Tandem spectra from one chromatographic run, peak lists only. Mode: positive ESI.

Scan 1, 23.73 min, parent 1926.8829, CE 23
228.971/92
267.468/89
543.114/86
723.809/87
1549.180/96
1752.105/97
1840.010/100

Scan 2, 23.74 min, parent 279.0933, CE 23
103.928/5
103.970/5
202.089/9
228.961/5
256.017/5
279.093/100

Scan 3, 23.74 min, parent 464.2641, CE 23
55.450/54
84.585/50
86.353/53
92.689/52
120.240/51
139.453/45
142.667/49
195.347/51
202.089/100
228.418/54
265.225/50
416.272/52

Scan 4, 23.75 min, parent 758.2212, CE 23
80.948/7
149.045/13
202.089/10
221.084/14
228.971/8
239.095/24
281.051/42
295.103/8
299.061/100
313.114/6
341.018/11
355.070/41
359.029/36
415.037/41
422.754/6
429.089/60
503.107/65
758.227/6

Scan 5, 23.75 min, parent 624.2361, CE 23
76.565/79
79.413/97
83.400/83
95.139/100
130.686/89
209.287/88
268.740/82
442.896/93

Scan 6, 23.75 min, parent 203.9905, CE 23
53.030/18
121.833/23
139.821/25
176.866/20
202.089/44
203.991/100

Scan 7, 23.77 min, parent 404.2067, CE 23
58.060/26
63.323/24
66.425/25
107.720/29
115.709/24
141.714/26
145.321/29
228.960/100
293.164/25
356.551/26

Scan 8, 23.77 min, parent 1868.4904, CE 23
202.089/42
204.940/19
207.383/22
228.963/100
263.480/23
383.993/20
395.684/26
458.033/22
476.978/21
610.346/23
1453.685/22

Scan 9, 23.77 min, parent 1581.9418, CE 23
170.985/48
198.099/48
199.431/47
200.603/50
202.066/100
202.089/85
228.102/51
252.250/46
347.882/53
383.210/57
632.754/60
656.861/49
819.683/62
901.442/49
1003.619/54

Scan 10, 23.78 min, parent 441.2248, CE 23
54.996/3
94.952/4
228.964/6
320.383/5
404.371/4
441.224/100

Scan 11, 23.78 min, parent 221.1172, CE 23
74.886/5
90.877/5
90.977/22
99.956/5
129.173/5
203.071/4
221.117/100

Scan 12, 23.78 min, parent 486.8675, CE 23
61.449/49
80.545/48
84.985/52
85.525/55
91.325/51
100.359/43
115.993/46
154.280/51
183.502/52
202.089/100
411.553/56

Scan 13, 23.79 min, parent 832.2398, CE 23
98.107/8
122.958/7
188.847/7
202.089/12
221.084/16
228.965/9
239.096/11
281.052/10
299.061/24
355.070/100
389.384/7
415.037/17
429.090/9

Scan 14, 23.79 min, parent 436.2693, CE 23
75.987/91
88.978/90
88.985/95
107.120/75
172.879/96
271.966/81
324.793/100
333.279/88
337.969/93

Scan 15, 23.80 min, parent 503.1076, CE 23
67.054/31
73.907/29
136.139/26
216.937/28
228.972/26
281.051/49
289.747/27
299.063/100
376.314/28
415.036/66
477.928/31

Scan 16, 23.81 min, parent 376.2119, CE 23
68.932/49
107.058/49
120.066/45
164.069/51
200.941/46
228.969/100
371.031/60

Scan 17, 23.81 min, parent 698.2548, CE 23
88.978/100
123.044/85
211.228/87
228.833/84
281.025/95
383.380/91
616.625/84

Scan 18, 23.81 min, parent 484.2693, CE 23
68.973/34
114.028/38
241.871/40
390.722/36
414.443/37
433.969/37
484.275/100

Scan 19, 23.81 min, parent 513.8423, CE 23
150.984/80
203.071/85
211.025/100
354.675/86
470.541/89

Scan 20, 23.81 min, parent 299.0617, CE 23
170.886/41
189.950/44
202.066/100
202.089/79
225.128/75

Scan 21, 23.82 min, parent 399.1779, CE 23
59.041/2
105.987/2
195.959/2
200.194/2
228.970/2
240.960/2
251.120/2
258.927/2
399.178/100

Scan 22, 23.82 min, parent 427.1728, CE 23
75.931/22
91.082/20
124.153/19
228.968/29
314.794/23
427.172/100

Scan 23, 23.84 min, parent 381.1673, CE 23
95.104/5
202.089/11
228.966/8
300.837/6
381.167/100

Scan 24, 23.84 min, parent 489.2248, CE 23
76.037/4
161.809/5
374.881/5
489.225/100

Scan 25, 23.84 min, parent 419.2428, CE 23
88.978/50
135.829/44
181.118/47
183.154/52
202.089/100
395.851/56

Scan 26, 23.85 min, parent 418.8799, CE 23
50.930/37
67.006/45
89.912/43
145.097/49
202.066/90
202.089/100
228.961/59
254.079/44
276.825/50

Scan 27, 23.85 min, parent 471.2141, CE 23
120.921/17
147.092/20
187.163/21
202.089/39
227.839/16
228.961/31
275.092/20
395.768/18
396.819/22
409.274/21
469.369/21
471.214/100

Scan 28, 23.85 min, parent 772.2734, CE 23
117.005/57
202.089/100
239.095/60
303.252/50
337.262/53

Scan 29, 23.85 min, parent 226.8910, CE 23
54.145/76
57.826/67
60.487/65
78.967/68
96.749/75
103.432/65
226.891/100

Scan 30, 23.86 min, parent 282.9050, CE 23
77.064/48
108.026/52
111.045/51
202.089/100
214.919/53
262.065/60

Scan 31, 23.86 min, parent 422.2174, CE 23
56.984/97
101.860/81
217.101/82
393.976/100

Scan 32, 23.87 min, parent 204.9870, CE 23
47.077/10
88.978/14
124.851/10
126.966/9
135.110/10
146.177/10
154.105/11
204.987/100

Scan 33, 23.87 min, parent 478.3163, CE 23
118.875/56
184.161/54
202.089/100
365.923/61
396.105/56

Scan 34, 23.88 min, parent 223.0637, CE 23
86.099/23
134.836/28
154.857/29
172.989/24
223.064/100

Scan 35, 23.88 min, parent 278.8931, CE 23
181.052/47
202.089/100

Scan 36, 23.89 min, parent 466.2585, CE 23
52.168/78
60.746/75
68.056/72
68.425/66
85.311/76
129.330/81
178.630/86
228.962/100

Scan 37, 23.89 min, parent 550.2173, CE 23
62.252/91
75.170/67
75.433/59
91.251/80
98.297/69
141.058/67
223.686/90
228.963/100

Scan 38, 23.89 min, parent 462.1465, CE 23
82.925/82
110.869/77
115.901/76
140.846/79
228.972/76
353.193/83
447.800/100

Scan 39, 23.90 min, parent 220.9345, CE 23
53.920/14
90.977/100
133.937/15

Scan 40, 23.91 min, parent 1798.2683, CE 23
151.154/23
161.267/21
162.352/21
202.089/32
215.123/19
216.689/22
228.962/100
245.905/23
249.888/20
272.721/20
278.895/19
306.026/20
370.723/20
378.262/22
403.862/24
478.809/22
747.402/25

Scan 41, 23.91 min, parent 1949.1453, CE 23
221.420/72
229.799/61
261.400/75
320.963/63
327.996/71
631.063/100
665.349/74
719.975/65
734.277/69
993.578/85
1235.199/80
1477.920/79
1567.073/86
1708.608/73

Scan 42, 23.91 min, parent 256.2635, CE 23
94.122/1
256.263/100

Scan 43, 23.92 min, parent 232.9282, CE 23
63.086/55
106.955/43
202.089/100
217.988/44
232.929/49

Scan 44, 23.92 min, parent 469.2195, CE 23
54.057/31
130.075/25
133.078/22
154.096/26
228.969/100
288.869/25
295.186/22
334.347/26
469.219/73

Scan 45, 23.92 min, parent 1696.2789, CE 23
166.722/47
202.089/100
220.328/46
238.230/47
260.576/50
358.888/55
1565.895/72
1684.641/60

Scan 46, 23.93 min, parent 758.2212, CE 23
149.046/10
167.056/6
178.864/7
202.089/8
221.085/15
225.043/9
239.095/22
276.984/6
281.051/40
295.104/8
299.062/100
341.019/11
355.070/39
359.028/39
415.037/53
429.088/71
445.120/7
503.107/57

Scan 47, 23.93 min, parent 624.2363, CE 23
119.140/78
135.934/75
143.993/80
278.017/83
321.282/83
359.703/100
379.991/76
381.266/87

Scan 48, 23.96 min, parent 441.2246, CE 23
50.931/3
51.059/4
76.003/4
199.887/3
202.078/18
203.084/3
402.651/3
441.224/100

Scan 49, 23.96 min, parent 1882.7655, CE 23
186.942/18
202.078/100
223.319/21
226.591/22
228.958/46
228.974/54
232.751/20
239.043/22
290.113/20
334.234/20
471.565/22
488.987/22
802.382/20
1114.948/22
1388.160/22
1660.610/25

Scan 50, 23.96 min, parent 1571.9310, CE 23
202.078/100
237.552/21
587.854/21
600.573/18

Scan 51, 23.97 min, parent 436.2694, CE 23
54.032/23
64.074/19
104.093/22
188.054/19
198.192/20
202.078/100
228.966/43
325.291/18
325.848/21
357.080/22

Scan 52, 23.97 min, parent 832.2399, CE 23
91.024/7
107.967/9
146.961/8
202.078/40
203.083/8
221.084/17
239.096/16
281.053/10
299.061/37
355.070/100
359.029/10
415.037/16
429.090/19
460.186/8
601.820/9
675.492/8
724.888/9
766.603/8

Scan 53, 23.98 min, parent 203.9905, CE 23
56.901/16
68.951/15
81.982/18
202.078/95
203.991/100

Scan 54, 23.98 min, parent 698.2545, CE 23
122.956/54
212.879/63
221.085/50
369.123/100
493.934/60
530.937/66
612.044/50

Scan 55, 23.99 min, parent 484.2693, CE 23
94.876/29
188.994/30
202.089/57
272.733/31
374.865/36
484.275/100

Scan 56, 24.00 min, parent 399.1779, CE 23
92.069/2
150.115/2
225.182/2
399.178/100

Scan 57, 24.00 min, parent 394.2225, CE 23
57.033/81
60.898/69
88.978/100
113.935/77
146.845/80
240.209/79

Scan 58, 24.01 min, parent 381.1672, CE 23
101.140/5
119.852/5
260.266/7
310.137/6
381.167/100

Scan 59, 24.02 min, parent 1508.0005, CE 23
176.101/64
197.819/54
202.089/100
280.459/53
286.858/55
291.427/58
309.386/67
350.148/59
739.322/59
829.362/65
939.104/63

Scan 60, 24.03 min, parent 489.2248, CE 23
88.978/7
112.149/6
202.089/10
220.967/5
400.986/6
448.187/5
489.224/100

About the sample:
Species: Homo sapiens
MS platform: Thermo Orbitrap Exploris 240
Study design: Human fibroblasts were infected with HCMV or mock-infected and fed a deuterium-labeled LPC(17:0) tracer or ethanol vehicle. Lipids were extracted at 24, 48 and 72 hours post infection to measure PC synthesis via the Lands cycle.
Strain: HFF-hTERT fibroblasts
Treatment: HCMV infection (TB40/E-GFP)
Material: cultured fibroblast cells
Time: 48 hours post infection
Data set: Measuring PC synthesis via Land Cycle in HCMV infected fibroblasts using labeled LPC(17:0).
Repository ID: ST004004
